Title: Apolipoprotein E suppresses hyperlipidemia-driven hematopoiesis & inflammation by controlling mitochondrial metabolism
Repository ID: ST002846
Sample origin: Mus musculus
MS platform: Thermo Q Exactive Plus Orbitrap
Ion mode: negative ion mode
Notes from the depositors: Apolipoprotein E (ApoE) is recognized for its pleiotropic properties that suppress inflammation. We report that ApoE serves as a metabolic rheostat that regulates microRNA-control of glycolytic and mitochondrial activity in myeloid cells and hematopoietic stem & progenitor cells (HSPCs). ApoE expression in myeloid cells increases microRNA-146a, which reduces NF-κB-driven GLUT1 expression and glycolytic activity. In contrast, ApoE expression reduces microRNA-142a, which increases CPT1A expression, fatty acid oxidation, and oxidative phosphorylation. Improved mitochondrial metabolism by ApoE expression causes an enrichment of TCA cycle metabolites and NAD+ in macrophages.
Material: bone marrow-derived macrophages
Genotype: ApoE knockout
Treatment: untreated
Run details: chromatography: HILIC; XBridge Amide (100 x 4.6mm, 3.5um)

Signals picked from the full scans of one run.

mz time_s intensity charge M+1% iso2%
212.066 591 1.1e6 - - -
485.004 593 3.3e6 1 21 8
320.997 593 3.2e6 - - -
140.955 595 1.3e6 - - -
364.061 596 2.3e6 1 9 -
141.063 596 2.2e6 - - -
141.036 596 1.3e6 - - -
200.054 598 1.1e7 1 6 -
118.051 598 5.3e6 1 6 -
403.001 598 3.6e6 1 12 -
60.017 598 3.1e6 - - -
61.228 598 2.4e6 - - -
282.057 598 1.9e6 - - -
446.064 598 1.7e6 - - -
528.066 598 1.2e6 - - -
60.017 606 3.2e6 - - -
141.037 606 1.3e6 - - -
61.228 608 2.3e6 - - -
70.340 609 1.3e6 - - -
308.099 611 1.7e6 - - -
390.102 611 1.1e6 - - -
141.012 612 5.2e6 - - -
141.062 612 2.2e6 - - -
141.362 614 1.2e6 - - -
156.028 617 2.5e6 - - -
140.956 619 1.5e6 - - -
60.017 621 3.5e6 - - -
140.998 621 1.3e6 - - -
140.971 622 2.2e6 - - -
141.077 626 1.2e6 - - -
227.065 627 3.0e7 1 8 1
309.068 627 1.0e7 1 11 2
473.075 627 6.5e6 1 16 -
555.079 627 5.0e6 1 20 -
637.083 627 3.2e6 1 19 5
141.062 627 2.3e6 - - -
719.088 627 1.9e6 1 20 -
124.002 627 1.8e6 - - -
145.062 629 2.9e7 1 6 -
391.072 629 9.0e6 1 13 2
127.051 629 2.1e6 - - -
316.117 630 3.7e6 1 12 -
398.120 630 1.8e6 1 25 -
480.123 630 1.5e6 - - -
562.128 630 1.1e6 1 22 -
119.035 632 6.4e6 - - -
141.011 632 5.6e6 - - -
117.019 632 3.6e6 1 8 -
221.005 635 3.4e6 - - -
199.023 635 2.4e6 - - -
225.024 635 2.3e6 - - -
303.008 635 2.1e6 - - -
385.011 635 1.9e6 - - -
140.956 635 1.4e6 - - -
186.038 639 3.7e6 1 7 -
104.035 639 1.3e6 - - -
140.842 639 1.3e6 - - -
61.228 640 2.4e6 - - -
305.041 640 1.7e6 - - -
140.998 640 1.1e6 - - -
119.035 642 6.0e6 - - -
141.023 642 5.4e6 - - -
141.037 642 1.3e6 - - -
140.671 643 1.4e6 - - -
141.063 647 2.3e6 - - -
224.023 648 1.2e7 - - -
214.049 650 4.6e6 1 6 -
296.052 650 2.0e6 - - -
460.058 650 1.1e6 - - -
140.970 652 2.0e6 - - -
378.055 652 1.2e6 - - -
141.026 653 1.4e6 - - -
140.955 653 1.4e6 - - -
141.012 655 5.5e6 - - -
141.364 655 1.5e6 - - -
141.078 655 1.4e6 - - -
223.009 655 1.4e6 - - -
61.228 657 2.5e6 - - -
70.340 657 1.3e6 - - -
146.046 665 1.1e7 1 6 -
250.031 665 5.6e6 1 7 -
332.034 665 4.1e6 1 9 -
228.049 665 3.6e6 1 11 -
168.028 665 3.2e6 - - -
578.044 665 3.2e6 1 16 -
414.038 665 3.1e6 1 13 -
496.040 665 2.8e6 1 15 -
742.053 665 1.6e6 1 24 -
140.672 665 1.5e6 - - -
141.017 666 8.2e8 - - -
305.023 666 2.1e8 - - -
223.020 666 1.8e8 - - -
660.049 666 2.1e6 1 21 -
387.047 666 1.2e6 - - -
61.228 668 2.6e6 - - -
305.005 668 1.6e6 - - -
141.013 673 4.1e6 - - -
141.061 676 2.1e6 - - -
119.017 678 2.5e6 - - -
140.998 678 1.1e6 - - -
239.077 679 1.1e7 1 8 1
179.056 679 5.9e6 1 6 -
60.017 679 4.1e6 - - -
482.025 679 1.3e6 1 15 -
236.015 681 6.5e6 1 6 -
318.019 681 3.7e6 1 9 -
133.014 681 3.0e6 - - -
400.022 681 2.2e6 1 11 -
132.030 683 2.6e7 1 4 1
214.033 683 4.7e6 1 6 2
60.017 684 4.2e6 - - -
265.075 686 5.3e6 1 7 4
119.017 686 4.5e6 1 5 5
301.052 686 3.4e6 1 10 36
60.017 688 4.0e6 - - -
221.031 688 2.6e6 1 6 -
179.038 691 6.4e6 - - -
60.017 691 4.1e6 - - -
88.041 699 2.4e6 - - -
116.072 701 1.7e6 - - -
156.991 703 6.7e6 - - -
89.025 703 4.0e6 - - -
119.035 704 9.7e6 - - -
155.002 704 8.5e6 - - -
89.025 713 4.5e6 - - -
307.115 713 3.1e6 1 11 2
88.988 713 1.4e6 1 2 -
88.041 718 2.2e6 - - -
155.002 720 8.6e6 - - -
89.025 725 4.5e6 - - -
119.035 728 1.0e7 - - -
128.035 728 1.2e6 - - -
89.025 730 4.8e6 - - -
662.105 730 1.5e6 1 22 6
173.004 732 2.2e6 1 3 35
323.029 732 1.3e6 1 10 -
606.076 732 1.3e6 1 19 6
60.017 741 3.7e6 - - -
142.020 741 3.7e6 - - -
155.002 742 9.2e6 - - -
208.935 748 2.9e6 - - -
250.982 748 1.5e6 - - -
96.960 749 9.0e6 - - -
613.144 749 1.7e6 1 22 5
203.056 749 1.2e6 - - -
133.014 751 1.2e7 1 4 -
194.906 751 1.7e6 - - -
149.009 751 1.6e6 - - -
191.020 751 1.5e6 - - -
219.051 751 1.3e6 1 8 -
388.056 753 1.3e6 - - -
136.892 753 1.1e6 - - -
96.960 754 5.7e7 1 0 4
194.928 754 3.0e7 - - -
174.938 754 6.9e6 - - -
134.895 754 3.8e6 - - -
252.915 754 3.5e6 - - -
196.923 754 2.7e6 - - -
216.910 754 2.4e6 - - -
178.963 756 2.9e6 1 2 4
60.017 760 4.1e6 - - -
205.035 760 1.6e6 - - -
175.025 761 1.3e8 1 6 1
210.029 761 1.4e7 1 4 1
157.014 761 1.2e7 1 6 1
131.035 761 1.4e6 - - -
189.041 763 4.5e7 1 7 1
155.002 763 9.9e6 - - -
96.970 763 2.8e6 - - -
232.010 763 2.8e6 1 4 -
78.959 763 1.9e6 - - -
89.025 765 4.7e6 - - -
88.041 765 2.1e6 - - -
128.035 765 1.4e6 - - -
119.035 766 9.7e6 - - -
60.017 766 4.0e6 1 1 -
142.020 771 2.6e6 - - -
154.028 771 1.7e6 1 3 -
89.025 773 4.7e6 - - -
88.041 773 2.0e6 - - -
173.004 773 1.5e6 - - -
112.052 773 1.2e6 1 4 -
60.017 779 3.5e6 - - -
88.041 779 1.9e6 - - -
88.041 787 1.9e6 - - -
140.012 789 1.9e7 - - -
117.019 789 1.8e6 1 4 -
222.015 789 1.3e6 - - -
78.959 791 1.3e6 - - -
128.035 792 1.2e6 - - -
128.035 799 1.2e6 - - -
89.025 801 4.7e6 - - -
88.041 803 1.8e6 - - -
191.020 815 3.8e6 1 6 1
133.014 815 1.8e6 - - -
88.041 820 1.8e6 - - -
128.035 822 1.4e6 - - -
156.991 825 6.4e6 - - -
60.017 825 3.5e6 - - -
96.970 827 2.0e6 - - -
96.970 832 2.0e6 - - -
128.035 832 1.3e6 - - -
242.080 834 2.3e6 1 6 1
89.025 841 4.8e6 - - -
142.020 843 1.5e6 - - -
88.041 846 1.7e6 - - -
96.970 850 2.1e6 - - -
133.014 855 1.5e6 - - -
425.081 857 1.7e6 1 14 6
96.970 860 2.0e6 - - -
88.041 860 1.7e6 - - -
89.025 862 4.4e6 - - -
156.991 864 6.5e6 - - -
119.017 864 1.6e6 - - -
133.014 864 1.2e6 - - -
65.014 865 1.3e6 - - -
60.017 867 3.4e6 - - -
505.989 876 1.9e6 1 11 3
173.105 884 5.6e6 1 6 -
88.041 884 1.6e6 - - -
155.002 898 1.1e7 - - -
305.069 898 6.3e6 2 22 -
611.148 898 4.4e6 1 23 8
191.020 898 4.1e6 1 5 1
133.014 898 3.0e6 - - -
145.098 900 1.0e7 1 5 -
88.041 900 1.6e6 - - -
61.988 900 1.2e6 - - -
60.017 901 3.6e6 - - -
89.025 903 4.8e6 - - -
119.017 903 1.5e6 - - -
88.041 908 1.6e6 - - -
96.970 913 2.0e6 - - -
128.035 917 1.3e6 - - -
88.041 929 1.6e6 - - -
89.025 934 4.6e6 - - -
96.970 938 2.0e6 - - -
60.017 941 3.1e6 - - -
96.970 955 2.0e6 - - -
128.035 955 1.1e6 - - -
89.025 962 4.7e6 - - -
88.041 966 1.6e6 - - -
119.017 968 1.7e6 - - -
96.970 973 1.9e6 - - -
156.991 975 6.1e6 - - -
89.025 982 4.7e6 - - -
88.041 994 1.5e6 - - -
89.025 998 4.6e6 - - -
156.991 1003 6.0e6 - - -
60.017 1009 3.3e6 - - -
60.017 1016 3.3e6 - - -
89.025 1019 4.5e6 - - -
88.041 1023 1.5e6 - - -
119.017 1024 1.7e6 - - -
61.988 1024 1.5e6 - - -
156.991 1026 6.0e6 - - -
60.017 1030 3.3e6 - - -
96.970 1030 1.9e6 - - -
128.035 1030 1.2e6 - - -
89.025 1035 4.7e6 - - -
88.041 1035 1.4e6 - - -
173.004 1038 1.4e6 - - -
61.988 1045 1.7e6 - - -
128.035 1047 1.2e6 - - -
88.041 1049 1.5e6 - - -
156.991 1053 5.8e6 - - -
61.988 1053 1.8e6 - - -
89.025 1054 4.6e6 - - -
96.970 1060 2.0e6 - - -
61.988 1061 1.8e6 - - -
88.041 1068 1.4e6 - - -
96.970 1070 2.0e6 - - -
96.970 1076 2.0e6 - - -
89.025 1077 5.0e6 - - -
88.041 1077 1.5e6 - - -
89.025 1090 5.0e6 - - -
89.025 1095 5.4e6 - - -
96.970 1095 2.2e6 - - -
119.017 1095 1.8e6 - - -
128.035 1104 1.3e6 - - -
61.988 1107 1.8e6 - - -
156.991 1113 6.5e6 - - -
61.988 1121 1.9e6 - - -
88.041 1123 1.3e6 - - -
128.035 1125 1.2e6 - - -
88.041 1134 1.2e6 - - -
